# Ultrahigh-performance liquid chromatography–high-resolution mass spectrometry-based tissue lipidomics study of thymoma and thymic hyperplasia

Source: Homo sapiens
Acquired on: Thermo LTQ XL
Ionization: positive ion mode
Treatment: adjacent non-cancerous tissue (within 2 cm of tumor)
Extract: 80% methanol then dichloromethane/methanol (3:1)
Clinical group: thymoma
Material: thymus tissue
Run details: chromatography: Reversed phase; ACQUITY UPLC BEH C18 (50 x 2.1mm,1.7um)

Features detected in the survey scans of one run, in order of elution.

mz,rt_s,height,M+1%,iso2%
788.581,653,4.6e4,51,-
788.710,653,1.1e4,-,-
702.561,653,8.9e3,-,-
729.599,653,8.0e3,-,-
760.682,653,7.6e3,-,-
788.562,654,3.3e4,45,-
198.268,654,2.0e4,-,-
864.646,654,1.1e4,54,-
826.571,655,9.7e3,-,-
842.590,655,5.9e3,80,-
198.271,656,2.0e4,-,-
789.669,656,1.5e4,-,-
200.138,656,1.5e4,-,-
197.157,656,1.3e4,-,-
833.648,656,1.1e4,-,-
781.594,656,1.1e4,-,-
789.531,656,7.0e3,-,-
384.338,657,1.4e4,-,-
789.688,657,1.2e4,-,-
710.547,657,8.9e3,-,-
200.134,657,7.5e3,-,-
872.568,657,6.6e3,-,-
1171.956,657,6.5e3,-,-
788.594,658,7.3e4,43,9
788.648,658,6.0e4,50,-
728.537,658,2.8e4,42,-
789.648,658,2.7e4,-,-
811.641,658,2.3e4,-,-
811.697,658,2.2e4,43,61
759.613,658,2.1e4,-,-
811.707,658,2.0e4,47,-
762.577,658,1.8e4,44,-
812.631,658,1.7e4,-,-
811.619,658,1.4e4,-,-
788.727,658,9.6e3,-,-
788.715,659,1.1e4,-,-
788.518,659,1.1e4,-,-
788.666,660,3.4e4,-,-
814.676,660,3.2e4,-,-
788.529,660,1.4e4,-,-
788.701,660,1.2e4,-,-
789.573,660,1.1e4,-,-
785.685,660,1.1e4,49,-
788.499,660,8.5e3,-,-
189.097,661,1.1e4,-,-
811.720,661,8.0e3,-,-
766.574,662,2.0e4,-,-
789.554,662,1.8e4,-,-
781.618,662,9.9e3,-,-
711.552,662,7.0e3,-,-
811.603,664,2.5e4,-,-
200.133,664,1.4e4,-,-
807.635,665,7.1e3,-,-
788.655,666,3.2e4,-,-
785.691,666,8.6e3,59,-
572.441,666,8.3e3,-,-
836.615,666,6.4e3,-,-
663.575,666,6.2e3,-,-
788.531,666,1.2e4,42,-
618.581,666,8.9e3,-,-
759.575,666,6.2e3,-,-
788.673,667,2.1e4,50,-
970.717,667,7.0e3,-,-
811.727,667,6.3e3,-,-
788.693,668,1.8e4,-,-
788.460,668,6.7e3,-,-
815.679,668,6.3e3,-,-
644.561,668,6.2e3,56,-
429.391,671,1.2e4,-,-
644.597,672,3.7e4,39,11
788.676,672,1.7e4,-,-
662.571,672,1.3e4,-,-
734.605,672,9.6e3,-,-
788.718,672,7.8e3,58,-
338.325,672,7.1e3,-,-
811.745,672,6.7e3,-,-
800.517,672,6.4e3,-,-
966.131,672,5.9e3,-,-
863.852,675,7.4e3,-,-
731.580,675,6.7e3,-,-
689.654,675,6.4e3,53,-
200.134,676,1.0e4,-,-
637.623,676,9.7e3,56,-
429.396,677,2.0e4,-,-
762.654,677,6.1e3,-,-
790.579,678,1.1e4,-,-
384.336,680,1.5e4,-,-
789.695,681,5.9e3,-,-
384.320,682,6.2e3,-,-
273.494,682,6.2e3,-,-
811.713,682,5.9e3,-,-
767.687,683,2.4e4,-,-
840.646,684,1.1e4,60,-
837.682,686,7.7e3,64,-
763.626,686,6.9e3,-,-
429.392,687,1.2e4,-,-
384.365,687,6.3e3,-,-
200.136,687,6.2e3,-,-
789.560,689,9.4e3,-,-
720.554,690,6.7e3,-,-
840.658,692,6.3e3,39,-
610.624,693,4.8e4,30,7
790.642,693,8.7e3,-,-
429.418,694,9.8e3,-,-
200.129,695,8.3e3,-,-
788.651,698,1.5e4,-,-
742.574,699,1.1e4,-,-
716.559,700,3.5e4,44,-
598.576,701,7.4e3,-,-
338.326,701,7.2e3,-,-
762.621,701,6.4e3,-,-
776.616,702,1.5e4,59,-
756.635,702,1.2e4,50,-
746.547,702,7.8e3,-,-
605.531,702,6.9e3,-,-
605.519,702,6.7e3,-,-
384.335,703,1.4e4,-,-
789.664,703,9.4e3,-,-
624.555,703,7.4e3,-,-
200.129,704,8.2e3,-,-
429.396,705,1.3e4,-,-
198.268,707,1.2e4,-,-
338.332,707,8.0e3,-,-
746.539,707,6.6e3,-,-
605.514,709,6.8e3,-,-
759.656,709,6.5e3,-,-
114.066,710,4.7e4,-,-
443.420,710,7.7e3,-,-
730.578,710,6.5e3,-,-
746.607,714,8.6e3,-,-
808.664,714,6.4e3,-,-
789.665,715,8.5e3,-,-
200.133,718,7.1e3,-,-
773.588,719,1.5e4,25,-
174.128,719,6.8e3,-,-
772.585,722,3.0e4,-,-
384.336,722,1.8e4,-,-
429.418,722,1.3e4,32,-
824.651,722,1.2e4,50,14
200.135,722,7.3e3,-,-
384.326,722,5.9e3,-,-
761.653,723,4.1e4,45,-
605.522,724,7.2e3,-,-
429.378,724,6.2e3,-,-
103.123,726,3.1e4,-,-
427.389,726,2.0e4,-,-
134.987,728,7.1e3,-,-
265.008,728,6.1e3,-,-
384.340,730,2.0e4,21,-
113.107,732,5.0e4,-,-
457.436,732,3.4e4,-,-
115.123,732,3.3e4,-,-
182.165,732,1.1e4,-,-
157.134,732,1.0e4,-,-
457.399,732,6.6e3,-,-
111.091,733,4.3e4,-,-
139.123,733,1.2e4,-,-
384.365,733,6.0e3,-,-
620.452,734,1.2e4,44,-
130.159,735,2.1e4,-,-
200.132,735,7.1e3,-,-
831.694,736,2.8e4,47,-
151.035,736,1.3e4,-,-
104.070,736,7.7e3,-,-
458.439,738,6.9e3,-,-
760.221,739,4.5e4,34,10
605.527,739,6.1e3,-,-
844.605,740,2.2e4,-,-
775.659,740,1.7e4,19,-
814.687,740,1.6e4,-,-
198.269,740,1.0e4,-,-
231.117,740,6.7e3,-,-
103.131,744,3.6e4,-,-
813.684,744,3.5e4,-,-
746.603,744,2.8e4,45,-
774.626,744,1.2e4,-,-
845.608,746,1.2e4,31,-
820.596,748,6.1e3,-,-
384.336,750,1.6e4,-,-
318.301,750,9.8e3,-,-
805.678,750,6.6e3,-,-
142.026,751,8.8e3,-,-
401.373,752,6.3e3,-,-
802.630,753,1.3e4,50,-
818.590,755,4.2e4,-,-
825.682,755,7.7e3,53,-
184.073,756,9.2e3,-,-
198.264,757,8.9e3,-,-
819.593,758,2.0e4,-,-
324.217,758,6.2e3,-,-
614.572,761,7.1e3,-,-
250.956,762,3.3e4,-,-
437.345,762,8.0e3,-,-
385.341,762,6.1e3,-,-
801.674,763,2.1e4,-,-
436.342,765,3.4e4,-,-
198.270,765,9.3e3,-,-
473.394,766,6.5e3,-,-
586.540,767,1.1e4,37,-
114.091,768,9.4e3,-,-
663.575,769,3.4e4,-,-
667.526,769,6.9e3,-,-
304.300,770,2.4e4,-,-
690.603,771,3.1e4,37,-
782.606,772,2.2e4,40,10
664.576,772,6.2e3,-,-
618.514,773,1.0e4,-,-
200.134,773,8.1e3,-,-
494.528,775,1.2e4,41,-
633.485,776,1.9e4,39,-
617.511,777,2.9e4,-,-
749.625,778,5.5e4,-,-
798.635,778,7.4e3,47,-
104.107,779,2.2e4,-,-
824.651,779,1.6e4,-,-
642.593,779,7.4e3,-,-
760.228,779,6.6e3,42,-
429.425,780,7.2e3,-,-
170.066,782,4.3e4,-,-
122.096,782,1.7e4,-,-
750.627,782,1.1e4,20,-
200.131,782,7.0e3,-,-
850.666,783,1.1e4,-,-
274.275,785,4.6e4,-,-
806.604,786,1.1e4,49,-
825.654,786,9.4e3,-,-
116.081,787,6.1e3,-,-
659.500,788,1.3e4,37,-
704.557,788,1.2e4,64,-
643.526,789,1.5e4,44,-
776.642,789,7.4e3,-,-
230.175,790,1.1e4,-,-
552.570,790,7.3e3,-,-
668.608,790,6.9e3,-,-
824.665,790,5.9e3,-,-
429.397,791,1.7e4,-,-
429.418,791,1.4e4,24,-
1135.791,791,6.1e3,55,-
876.682,793,1.4e4,-,-
198.268,793,1.0e4,-,-
384.365,793,7.3e3,-,-
1134.786,794,9.0e3,-,-
733.582,797,8.1e3,-,-
384.327,797,6.9e3,-,-
384.336,799,1.5e4,-,-
125.986,801,3.2e4,-,-
877.686,802,7.6e3,-,-
623.645,803,4.6e4,31,-
429.396,803,1.4e4,-,-
125.107,805,2.0e4,-,-
429.392,805,1.4e4,23,-
198.266,805,9.3e3,-,-
200.132,805,6.9e3,-,-
1108.770,808,1.2e4,59,-
273.254,810,1.5e4,-,-
332.331,811,9.9e3,-,-
664.587,813,1.6e4,-,-
429.376,814,8.2e3,-,-
200.133,814,6.9e3,-,-
801.656,815,7.0e3,-,-
452.384,815,6.5e3,-,-
431.411,817,3.4e4,6,-
640.576,817,1.0e4,-,-
429.381,817,7.8e3,-,-
384.334,818,1.8e4,-,-
429.419,818,1.2e4,26,-
102.129,818,8.0e3,-,-
384.337,819,1.7e4,-,-
630.618,819,1.3e4,-,-
384.356,821,1.9e4,22,-
200.136,821,7.1e3,-,-
102.126,821,6.8e3,-,-
200.133,824,9.1e3,-,-
813.817,824,6.8e3,-,-
426.319,826,1.6e4,58,-
356.352,826,1.1e4,-,-
897.636,826,9.0e3,71,-
961.926,826,7.5e3,70,-
814.757,827,1.1e4,-,-
782.607,828,2.2e4,-,-
813.798,828,1.4e4,63,-
200.131,828,8.7e3,-,-
813.629,829,2.8e4,55,-
973.736,829,2.4e4,-,-
384.335,829,2.0e4,31,-
813.809,829,1.3e4,-,-
813.567,829,1.2e4,50,-
384.326,829,8.6e3,-,-
665.590,829,7.4e3,-,-
825.662,829,7.0e3,-,-
813.856,829,6.8e3,64,-
832.654,829,6.3e3,46,-
813.598,830,1.4e4,-,-
813.556,830,1.1e4,-,-
429.367,830,8.4e3,-,-
853.685,830,7.9e3,-,-
384.373,830,6.6e3,-,-
884.649,831,1.5e4,-,-
813.542,831,1.0e4,-,-
814.783,831,8.0e3,-,-
972.733,832,3.8e4,-,-
813.641,832,2.8e4,-,-
732.591,832,1.5e4,-,-
783.610,832,9.8e3,-,-
339.335,832,6.4e3,-,-
813.440,832,6.3e3,202,-
814.716,833,3.5e4,26,-
338.328,833,1.6e4,-,-
800.652,833,1.0e4,-,-
851.638,834,1.1e4,-,-
385.340,834,6.6e3,-,-
576.569,834,6.0e3,-,-
813.753,835,2.2e4,-,-
813.590,835,1.1e4,-,-
813.862,835,6.6e3,-,-
733.594,835,6.2e3,-,-
594.582,836,5.5e4,34,6
198.265,836,1.9e4,-,-
852.682,836,1.6e4,-,-
196.920,836,1.5e4,-,-
628.603,836,1.1e4,-,-
787.442,836,7.9e3,-,-
925.617,836,6.6e3,-,-
946.717,837,2.2e4,51,-
791.680,837,1.5e4,-,-
203.424,837,1.5e4,-,-
692.674,837,1.3e4,-,-
826.162,837,9.1e3,113,-
203.675,837,8.7e3,-,-
812.652,837,8.1e3,95,-
197.171,837,6.7e3,-,-
200.131,838,1.7e4,-,-
791.650,838,9.9e3,-,-
819.647,838,9.8e3,91,-
835.665,839,6.1e4,48,12
813.568,839,1.2e4,-,-
813.787,839,1.1e4,-,-
974.740,839,9.8e3,-,-
631.621,839,7.2e3,-,-
242.176,839,6.7e3,-,-
813.628,840,2.0e4,63,-
814.761,840,1.3e4,-,-
669.598,840,1.0e4,-,-
787.823,840,9.8e3,-,-
813.534,840,9.4e3,-,-
813.515,840,9.0e3,-,-
787.510,840,8.6e3,-,-
429.358,840,8.3e3,-,-
800.518,840,7.7e3,-,-
966.049,840,5.9e3,-,-
810.653,841,2.6e4,-,-
787.620,841,2.4e4,-,-
787.593,841,1.7e4,57,-
813.603,841,1.6e4,77,-
668.594,841,1.4e4,-,-
787.563,841,1.3e4,-,-
1029.951,841,8.1e3,-,-
813.477,841,6.9e3,-,-
788.793,841,6.4e3,-,-
338.321,841,6.0e3,-,-
787.722,842,2.7e4,50,-
813.757,842,2.7e4,46,-
788.737,842,1.5e4,-,-
814.741,842,1.4e4,-,-
813.580,842,1.3e4,46,-
787.477,842,7.3e3,144,-
800.151,842,6.9e3,-,-
787.457,842,5.9e3,196,-
814.646,843,2.5e4,-,-
413.311,843,1.4e4,-,-
825.622,843,1.2e4,53,-
787.543,843,1.0e4,-,-
879.202,843,6.5e3,-,-
816.711,844,1.6e4,-,-
788.602,844,1.5e4,-,-
787.574,844,1.2e4,55,-
871.621,844,9.7e3,-,-
273.494,844,8.0e3,-,-
788.801,844,6.0e3,-,-
621.615,844,5.9e3,-,-
787.697,845,6.9e4,52,-
622.604,845,2.8e4,16,-
857.630,845,2.6e4,47,-
602.586,845,1.7e4,-,-
787.529,845,8.8e3,-,-
1030.955,845,6.4e3,-,-
787.421,845,6.1e3,197,-
855.638,845,6.1e3,-,-
813.728,846,4.3e4,-,-
788.645,846,3.2e4,37,-
787.748,846,2.7e4,43,-
813.765,846,2.3e4,-,-
787.586,846,1.6e4,44,-
787.770,846,1.5e4,50,-
818.652,846,1.3e4,-,-
787.778,846,1.3e4,59,-
654.566,846,1.2e4,-,-
788.771,846,8.0e3,-,-
812.671,846,7.9e3,-,-
892.678,846,6.3e3,-,-
